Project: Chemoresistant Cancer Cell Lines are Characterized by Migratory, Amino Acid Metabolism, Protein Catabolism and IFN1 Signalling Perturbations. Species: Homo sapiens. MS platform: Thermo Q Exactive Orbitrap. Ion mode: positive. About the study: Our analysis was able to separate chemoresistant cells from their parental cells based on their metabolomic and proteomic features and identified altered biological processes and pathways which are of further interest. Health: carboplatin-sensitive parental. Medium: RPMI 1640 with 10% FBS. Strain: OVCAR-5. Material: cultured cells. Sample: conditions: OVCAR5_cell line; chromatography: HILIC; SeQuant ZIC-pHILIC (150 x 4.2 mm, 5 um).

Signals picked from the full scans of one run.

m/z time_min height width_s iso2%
608.3856 3.81 1.0e6 28 -
207.1389 3.81 7.3e5 5 -
523.3593 3.82 2.8e6 29 -
149.0598 3.82 2.6e6 12 -
453.8449 3.82 1.8e6 27 -
322.8275 3.82 9.1e5 33 -
234.1336 3.82 7.4e5 8 -
92.0581 3.82 7.3e5 28 -
144.9378 3.82 6.2e5 14 -
228.1229 3.84 8.6e5 10 -
189.0693 3.84 6.7e5 5 -
380.1633 3.85 2.6e6 12 -
466.3285 3.85 9.2e5 18 -
787.5271 3.85 9.0e5 9 -
497.3432 3.87 2.5e6 19 -
91.0546 3.87 2.4e6 17 -
114.0372 3.87 1.8e6 12 -
204.1054 3.87 1.7e6 17 -
288.2897 3.87 1.5e6 46 -
144.9659 3.87 1.2e6 11 -
822.6329 3.87 1.0e6 16 -
744.6504 3.87 9.0e5 28 -
373.0617 3.87 8.7e5 6 -
112.0869 3.87 8.5e5 11 -
686.2307 3.87 8.3e5 7 -
482.3278 3.87 7.6e5 8 -
508.3766 3.88 1.7e6 18 -
203.1280 3.88 1.0e6 7 -
684.5710 3.88 1.0e6 6 -
235.9255 3.88 8.8e5 24 -
145.0285 3.88 7.9e5 27 -
91.0515 3.88 7.7e5 26 -
482.3602 3.90 3.8e6 35 -
144.9929 3.90 2.3e6 28 -
211.0965 3.90 1.9e6 14 -
589.6453 3.90 1.4e6 33 -
434.3386 3.90 1.2e6 24 -
749.6099 3.90 1.2e6 23 -
307.1112 3.90 9.8e5 9 -
322.8671 3.90 9.6e5 39 -
